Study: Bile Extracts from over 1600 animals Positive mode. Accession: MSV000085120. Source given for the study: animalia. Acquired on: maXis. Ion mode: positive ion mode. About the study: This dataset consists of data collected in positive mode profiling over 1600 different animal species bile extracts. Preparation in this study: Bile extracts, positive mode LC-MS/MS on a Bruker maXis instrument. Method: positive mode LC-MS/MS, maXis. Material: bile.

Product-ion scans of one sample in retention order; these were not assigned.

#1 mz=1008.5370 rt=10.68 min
226.9512 (100) | 158.9646 (31) | 668.6003 (12) | 362.9282 (9) | 294.9401 (8) | 669.5912 (7) | 227.9545 (6) | 134.9961 (5) | 498.8903 (4) | 430.9283 (4) | 804.5126 (3) | 270.9643 (3) | 670.6287 (3) | 336.9430 (3)

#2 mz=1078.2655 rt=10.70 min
226.9482 (100) | 1078.2549 (35) | 362.9192 (25) | 668.5988 (11) | 158.9608 (10) | 430.9178 (10) | 355.0761 (9) | 294.9203 (7) | 357.0621 (7) | 270.9829 (6) | 804.5453 (5) | 356.0750 (5) | 373.0989 (5) | 371.0988 (5)

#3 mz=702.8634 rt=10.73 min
226.9508 (100) | 158.9658 (30) | 294.9311 (12) | 362.9243 (10) | 159.9686 (4) | 642.5377 (4) | 227.9499 (3) | 358.9492 (3) | 376.9802 (3) | 200.9508 (2) | 298.0211 (2) | 294.8880 (2)

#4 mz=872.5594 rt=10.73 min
226.9515 (100) | 158.9639 (62) | 668.6042 (45) | 270.9719 (13) | 669.5974 (10) | 621.4825 (7) | 146.9763 (7) | 227.9463 (6) | 668.5112 (6) | 670.5955 (6) | 258.9058 (6) | 362.9388 (5) | 788.5099 (5) | 808.5764 (5)

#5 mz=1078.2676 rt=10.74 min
226.9509 (100) | 362.9265 (23) | 270.9764 (15) | 1078.2600 (15) | 294.9315 (14) | 430.9150 (13) | 158.9718 (7) | 373.0923 (7) | 804.4933 (7) | 804.5583 (5) | 362.8697 (5) | 431.0940 (4) | 882.5847 (4) | 355.0510 (4)

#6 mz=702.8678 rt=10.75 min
226.9524 (100) | 158.9635 (42) | 294.9388 (12) | 227.9526 (8) | 362.9282 (6) | 226.9121 (6) | 184.0626 (4) | 184.0800 (4) | 296.9846 (4) | 270.9782 (4) | 362.8986 (3) | 360.9168 (3) | 633.5129 (3) | 265.1329 (2)

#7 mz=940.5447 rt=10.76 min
226.9514 (100) | 158.9664 (26) | 668.5812 (11) | 294.9408 (9) | 498.8963 (6) | 669.5741 (5) | 362.9207 (5) | 804.5181 (5) | 464.9203 (4) | 396.9327 (4) | 216.9301 (4) | 462.8555 (4) | 226.8699 (4) | 158.9243 (4)

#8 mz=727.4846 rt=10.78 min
727.4830 (100) | 685.4399 (33) | 686.4319 (28) | 216.9324 (17) | 668.6035 (14) | 135.0056 (14) | 685.2951 (11) | 226.9484 (9) | 668.5511 (7) | 330.9491 (7) | 158.9671 (7) | 318.9998 (7) | 455.8906 (6)

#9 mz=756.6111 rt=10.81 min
688.6240 (100) | 184.0728 (52) | 689.6259 (43) | 692.6158 (9) | 216.9244 (9) | 687.5948 (9) | 146.9780 (9) | 226.9519 (8) | 270.9661 (6) | 690.6114 (6) | 135.0056 (6) | 688.4671 (6) | 754.6511 (5) | 158.9586 (5)

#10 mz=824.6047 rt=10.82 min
688.6147 (100) | 689.6238 (39) | 226.9428 (22) | 689.5574 (17) | 688.5189 (13) | 692.5901 (11) | 690.6161 (9) | 135.0112 (8) | 686.5949 (8) | 690.6645 (8) | 158.9682 (7) | 146.9828 (6) | 755.5154 (6) | 216.9229 (6)

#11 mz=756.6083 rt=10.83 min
688.6188 (100) | 184.0724 (68) | 689.6260 (34) | 226.9546 (13) | 690.6275 (12) | 686.6006 (9) | 146.9859 (8) | 184.0304 (8) | 686.5627 (6) | 687.5969 (5) | 571.4634 (5) | 692.6327 (5) | 688.4449 (4) | 754.5058 (4)

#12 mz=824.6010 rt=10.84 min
688.6195 (100) | 689.6211 (59) | 690.6177 (18) | 216.9259 (14) | 226.9520 (13) | 688.5158 (10) | 689.5433 (10) | 691.6328 (9) | 158.9678 (8) | 686.6141 (8) | 692.6063 (7) | 686.5668 (6) | 687.6008 (6) | 690.5709 (6)

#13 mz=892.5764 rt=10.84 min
226.9509 (100) | 158.9670 (84) | 688.6200 (23) | 689.6216 (10) | 688.4728 (7) | 227.9565 (7) | 226.9014 (7) | 689.5599 (6) | 294.8927 (6) | 164.9194 (5) | 825.4981 (5) | 322.9101 (5) | 420.8952 (5) | 216.9167 (4)

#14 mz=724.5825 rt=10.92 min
656.5932 (100) | 657.5947 (41) | 658.5998 (15) | 685.4417 (13) | 686.4254 (8) | 657.5068 (8) | 658.5118 (6) | 226.9593 (4) | 685.3727 (4) | 656.4766 (4) | 721.4396 (4) | 660.6031 (4) | 315.0091 (3) | 146.9868 (3)

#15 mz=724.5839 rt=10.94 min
656.5969 (100) | 657.5948 (59) | 658.6110 (15) | 685.4470 (13) | 656.4699 (8) | 656.4316 (7) | 158.9662 (4) | 657.4646 (4) | 686.4475 (3) | 135.0025 (3) | 216.8941 (2) | 660.6092 (2) | 660.5643 (2)

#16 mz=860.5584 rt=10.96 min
158.9664 (100) | 226.9509 (87) | 656.5954 (29) | 657.5980 (14) | 658.5985 (8) | 159.9680 (7) | 656.4855 (4) | 674.5344 (4) | 381.9041 (4) | 160.9673 (4) | 315.0031 (4) | 227.9667 (4) | 474.9084 (4) | 673.5010 (4)

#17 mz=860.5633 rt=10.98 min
158.9661 (100) | 226.9543 (86) | 656.5993 (35) | 657.6048 (20) | 658.6157 (10) | 270.9775 (9) | 658.5337 (7) | 294.9373 (7) | 674.5213 (4) | 453.1847 (4) | 317.2227 (4) | 656.4596 (4) | 656.4993 (4) | 503.2676 (4)

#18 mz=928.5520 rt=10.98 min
226.9527 (100) | 158.9655 (29) | 656.5985 (20) | 294.9379 (15) | 227.9624 (5) | 657.6006 (5) | 228.9586 (4) | 362.9214 (4) | 227.9335 (4) | 657.5437 (3) | 315.2022 (3) | 691.6480 (3) | 406.9530 (2) | 270.9703 (2)

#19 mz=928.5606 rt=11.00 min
226.9535 (100) | 158.9651 (47) | 656.5954 (13) | 657.6041 (10) | 294.9432 (8) | 657.5310 (4) | 294.8865 (4) | 162.0495 (3) | 227.9516 (3) | 226.8694 (3) | 228.9563 (3) | 532.8063 (3) | 202.9945 (2) | 516.9719 (2)

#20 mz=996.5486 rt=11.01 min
226.9525 (100) | 158.9682 (31) | 656.5922 (14) | 294.9391 (11) | 657.5974 (8) | 227.9593 (5) | 362.9308 (4) | 159.9677 (3) | 243.9498 (3) | 447.9112 (3) | 656.5327 (3) | 270.9884 (3) | 381.0364 (2) | 294.9042 (2)

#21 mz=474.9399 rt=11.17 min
135.0035 (100) | 472.4863 (52) | 134.9653 (13) | 226.9471 (8) | 270.9755 (7) | 299.7988 (6) | 269.9805 (6) | 136.9948 (5) | 203.0563 (5)

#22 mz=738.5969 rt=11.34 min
670.6052 (100) | 671.6121 (59) | 226.9503 (31) | 672.6203 (18) | 671.5327 (15) | 135.0022 (13) | 270.9756 (9) | 672.5551 (8) | 670.4070 (8) | 244.9726 (7) | 465.0240 (6) | 200.9612 (5) | 235.1068 (5) | 226.8829 (5)

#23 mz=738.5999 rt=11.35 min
670.6143 (100) | 671.6157 (48) | 226.9508 (23) | 672.6240 (13) | 670.4408 (7) | 158.9622 (6) | 674.5943 (4) | 668.5880 (3) | 674.5321 (3) | 673.4960 (3)

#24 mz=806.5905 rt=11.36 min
670.6105 (100) | 671.6116 (37) | 226.9525 (21) | 184.0780 (16) | 670.5030 (12) | 146.9812 (10) | 672.6012 (7) | 226.9217 (6) | 670.4257 (5) | 134.9919 (5) | 671.1058 (5) | 621.4974 (5) | 668.5831 (4) | 260.9564 (4)

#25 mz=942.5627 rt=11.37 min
226.9509 (100) | 158.9640 (45) | 670.6118 (17) | 294.9366 (15) | 671.6186 (8) | 270.9755 (5) | 430.9057 (4) | 706.6530 (4) | 362.9339 (4) | 227.9591 (3) | 670.5104 (3) | 406.9402 (3) | 806.5322 (3) | 804.5781 (3)

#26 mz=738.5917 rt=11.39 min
670.6061 (100) | 671.6105 (55) | 672.6174 (11) | 226.9517 (7) | 670.4816 (6) | 671.5032 (3) | 158.9614 (2) | 670.3342 (2)

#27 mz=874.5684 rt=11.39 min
226.9514 (100) | 158.9647 (91) | 670.6006 (35) | 671.5977 (20) | 226.9083 (7) | 670.4709 (6) | 227.9449 (5) | 672.5790 (5) | 438.1725 (5) | 671.5085 (5) | 159.9631 (4) | 806.5812 (3) | 259.9973 (3) | 294.9354 (3)

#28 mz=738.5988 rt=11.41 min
670.6110 (100) | 671.6172 (50) | 672.6205 (13) | 671.4681 (2) | 670.4046 (2)

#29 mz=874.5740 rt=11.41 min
158.9643 (100) | 226.9514 (98) | 670.5951 (23) | 671.6217 (10) | 804.5615 (7) | 672.6017 (6) | 146.9826 (4) | 227.9581 (3) | 243.9434 (3) | 621.4781 (3) | 674.5638 (3) | 159.9694 (3) | 226.8662 (2) | 707.6265 (2)

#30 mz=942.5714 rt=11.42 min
226.9523 (100) | 158.9644 (40) | 294.9374 (13) | 670.6136 (12) | 671.6074 (8) | 227.9516 (4) | 670.4894 (3) | 670.5351 (3) | 672.6125 (2) | 362.9147 (2)

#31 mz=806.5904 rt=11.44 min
670.6127 (100) | 671.6165 (56) | 672.6129 (12) | 184.0745 (7) | 671.4945 (4) | 621.4866 (3) | 671.4272 (2) | 670.3864 (2) | 622.4874 (2)

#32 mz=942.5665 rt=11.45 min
226.9526 (100) | 158.9668 (29) | 670.6041 (15) | 294.9407 (12) | 671.6202 (4) | 672.6202 (3) | 670.5259 (3) | 227.9588 (2) | 159.9693 (2) | 228.9497 (2)

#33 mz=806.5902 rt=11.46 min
670.6111 (100) | 671.6166 (47) | 672.6127 (14) | 184.0714 (10) | 226.9552 (3) | 674.6025 (3) | 621.5035 (2) | 673.6238 (2) | 670.3969 (2) | 672.5400 (2)

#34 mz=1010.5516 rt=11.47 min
226.9528 (100) | 158.9639 (35) | 670.6213 (11) | 294.9331 (7) | 362.9229 (5) | 227.9604 (4) | 671.6121 (4) | 226.8823 (2)

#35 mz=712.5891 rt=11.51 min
644.5986 (100) | 645.5999 (43) | 644.4749 (12) | 226.9577 (7) | 646.5901 (7) | 652.4471 (6) | 644.4305 (5) | 270.9815 (5) | 528.4814 (5) | 185.0608 (5) | 176.0677 (5) | 445.0009 (5) | 647.3744 (5)

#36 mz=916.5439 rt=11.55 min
226.9510 (100) | 158.9627 (33) | 644.5872 (17) | 780.5496 (12) | 597.4903 (6) | 645.6044 (6) | 294.9362 (6) | 147.0358 (6) | 781.5704 (6) | 670.6310 (5) | 913.7016 (5) | 151.1495 (5) | 721.4998 (5) | 220.9697 (5)

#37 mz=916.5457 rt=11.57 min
226.9528 (100) | 158.9650 (27) | 780.5565 (16) | 135.0054 (16) | 597.4590 (12) | 644.6129 (12) | 781.5608 (12) | 294.9444 (9) | 294.9162 (8) | 722.4862 (8) | 721.4486 (8) | 228.9490 (7) | 466.9474 (7) | 852.6861 (6)

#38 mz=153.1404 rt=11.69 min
153.1405 (100) | 125.1083 (12) | 137.1155 (5) | 96.0821 (5)

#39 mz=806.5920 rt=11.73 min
670.6093 (100) | 671.6150 (47) | 184.0714 (37) | 226.9550 (32) | 672.6016 (18) | 622.4772 (13) | 226.9265 (11) | 621.4843 (10) | 146.9819 (9) | 158.9565 (8) | 362.8775 (7) | 670.4354 (7) | 804.5708 (7) | 197.9688 (6)

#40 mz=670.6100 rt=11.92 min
670.6071 (100) | 226.9529 (14) | 158.9654 (14) | 176.0692 (8) | 121.0901 (7) | 226.9038 (6) | 300.2785 (5) | 401.0138 (5) | 628.2593 (5) | 197.9758 (5) | 167.0511 (5) | 135.0033 (5) | 554.9839 (5)

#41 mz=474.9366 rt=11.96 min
135.0046 (100) | 473.3424 (13) | 270.9618 (10) | 226.9620 (8) | 473.3093 (8) | 132.9843 (7) | 108.0584 (7) | 205.0437 (6) | 204.9799 (5)

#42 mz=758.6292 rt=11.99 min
690.6422 (100) | 184.0750 (65) | 691.6445 (37) | 226.9505 (20) | 690.5480 (17) | 688.6166 (16) | 158.9713 (14) | 692.6486 (13) | 200.9570 (10) | 216.9274 (8) | 270.9854 (7) | 755.5616 (6) | 691.5118 (6) | 218.9170 (5)

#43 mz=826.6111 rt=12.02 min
690.6332 (100) | 691.6418 (39) | 226.9517 (39) | 688.6315 (19) | 692.6491 (15) | 216.9246 (13) | 647.5048 (12) | 692.6163 (12) | 158.9657 (11) | 690.5198 (10) | 689.5925 (9) | 146.9858 (8) | 135.0069 (8) | 270.9689 (7)

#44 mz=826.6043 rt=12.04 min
690.6299 (100) | 691.6349 (40) | 226.9504 (19) | 158.9661 (13) | 692.6286 (11) | 688.6186 (11) | 146.9769 (8) | 339.2845 (8) | 294.9248 (8) | 370.8992 (7) | 270.9745 (7) | 771.4856 (7) | 689.6123 (7) | 352.8688 (6)

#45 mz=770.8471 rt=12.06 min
226.9509 (100) | 158.9662 (16) | 294.9387 (14) | 362.9238 (11) | 227.9535 (7) | 430.9148 (7) | 295.9450 (4) | 294.9048 (3) | 156.9860 (3) | 184.0738 (3) | 270.9785 (3) | 500.9117 (2) | 203.0649 (2) | 432.8935 (2)

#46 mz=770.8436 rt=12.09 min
226.9502 (100) | 158.9630 (26) | 362.9231 (13) | 294.9421 (9) | 627.5333 (6) | 227.9501 (6) | 430.9079 (6) | 226.8989 (3) | 164.0004 (3) | 341.3036 (3) | 498.9017 (3) | 119.0058 (2) | 135.0078 (2) | 185.0740 (2)

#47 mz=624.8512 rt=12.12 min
622.0281 (100) | 226.9539 (20) | 623.0391 (18) | 158.9658 (15) | 540.0042 (13) | 216.9219 (9) | 477.9941 (8) | 457.9783 (8) | 393.9684 (7) | 200.9517 (7) | 411.9892 (5) | 135.0063 (5) | 331.9528 (5) | 606.6407 (4)

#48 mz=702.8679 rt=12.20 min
226.9523 (100) | 158.9650 (21) | 184.0743 (18) | 362.9239 (12) | 430.9129 (4) | 227.9540 (3) | 294.9384 (3) | 228.9526 (3)

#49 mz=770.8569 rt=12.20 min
226.9522 (100) | 362.9266 (16) | 158.9656 (13) | 430.9106 (10) | 294.9413 (8) | 227.9560 (5) | 627.5312 (4) | 184.0737 (3) | 628.5405 (3) | 341.3083 (2) | 203.1815 (2)

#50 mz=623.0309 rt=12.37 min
540.0027 (100) | 623.0287 (90) | 477.9865 (41) | 475.9933 (32) | 558.0189 (30) | 393.9689 (27) | 455.9857 (21) | 413.9753 (18) | 541.0057 (18) | 331.9502 (16) | 415.9730 (15) | 351.9573 (14) | 292.9256 (9) | 457.9790 (7)

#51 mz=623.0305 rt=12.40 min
540.0051 (100) | 623.0294 (85) | 477.9896 (39) | 558.0145 (33) | 393.9715 (26) | 455.9892 (16) | 541.0127 (15) | 351.9605 (13) | 475.9876 (12) | 415.9741 (10) | 413.9680 (10) | 331.9499 (7) | 478.9820 (7) | 457.9819 (6)

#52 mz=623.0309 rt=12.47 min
540.0068 (100) | 623.0308 (87) | 477.9888 (44) | 558.0156 (33) | 393.9711 (26) | 475.9921 (23) | 455.9854 (18) | 331.9495 (18) | 413.9732 (15) | 415.9717 (13) | 351.9584 (10) | 541.0125 (9) | 289.9415 (9) | 287.9441 (6)

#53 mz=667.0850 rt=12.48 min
622.0294 (100) | 623.0193 (12) | 540.0231 (11) | 355.7419 (6) | 110.0707 (4) | 384.3655 (4) | 504.1283 (4) | 539.9717 (4) | 538.3135 (4) | 404.2200 (4) | 621.8017 (4) | 621.8447 (4) | 452.7563 (4)

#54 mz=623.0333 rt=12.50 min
540.0080 (100) | 623.0321 (91) | 477.9882 (43) | 558.0167 (34) | 475.9929 (32) | 393.9750 (26) | 455.9868 (22) | 415.9667 (18) | 541.0103 (15) | 413.9774 (15) | 331.9541 (10) | 351.9583 (9) | 333.9533 (8) | 289.9449 (7)

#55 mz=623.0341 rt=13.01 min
540.0078 (100) | 623.0341 (87) | 477.9885 (37) | 558.0171 (30) | 475.9944 (23) | 393.9684 (21) | 455.9860 (20) | 415.9711 (17) | 413.9784 (14) | 541.0089 (11) | 351.9601 (10) | 289.9443 (10) | 331.9568 (9) | 478.9874 (6)

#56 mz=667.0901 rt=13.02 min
622.0354 (100) | 623.0203 (15) | 539.9975 (13) | 621.9081 (10) | 477.9896 (8) | 362.9752 (6) | 475.9876 (5) | 509.7305 (5) | 603.0264 (5) | 621.8653 (5) | 326.9238 (4) | 416.8531 (4) | 517.9951 (4)

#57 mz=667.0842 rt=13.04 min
622.0328 (100) | 621.9467 (15) | 623.0375 (14) | 539.9982 (10) | 558.0110 (9) | 316.1730 (5) | 194.9487 (5) | 624.0295 (5) | 622.9793 (5) | 238.9475 (4)

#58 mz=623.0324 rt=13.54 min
540.0060 (100) | 623.0330 (94) | 477.9904 (45) | 558.0165 (37) | 393.9687 (24) | 475.9935 (22) | 455.9885 (21) | 413.9792 (18) | 415.9721 (16) | 541.0110 (15) | 331.9530 (12) | 351.9611 (10) | 289.9448 (7) | 457.9804 (7)

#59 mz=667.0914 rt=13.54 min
622.0112 (100) | 623.0433 (19) | 540.0061 (11) | 477.9828 (7) | 558.0337 (6) | 455.9831 (6) | 478.0120 (5)

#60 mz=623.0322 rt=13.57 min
540.0061 (100) | 623.0321 (96) | 477.9908 (39) | 558.0184 (39) | 393.9713 (25) | 475.9923 (23) | 455.9860 (20) | 413.9761 (19) | 415.9742 (16) | 541.0113 (13) | 351.9561 (12) | 331.9534 (10) | 289.9420 (8) | 457.9899 (7)
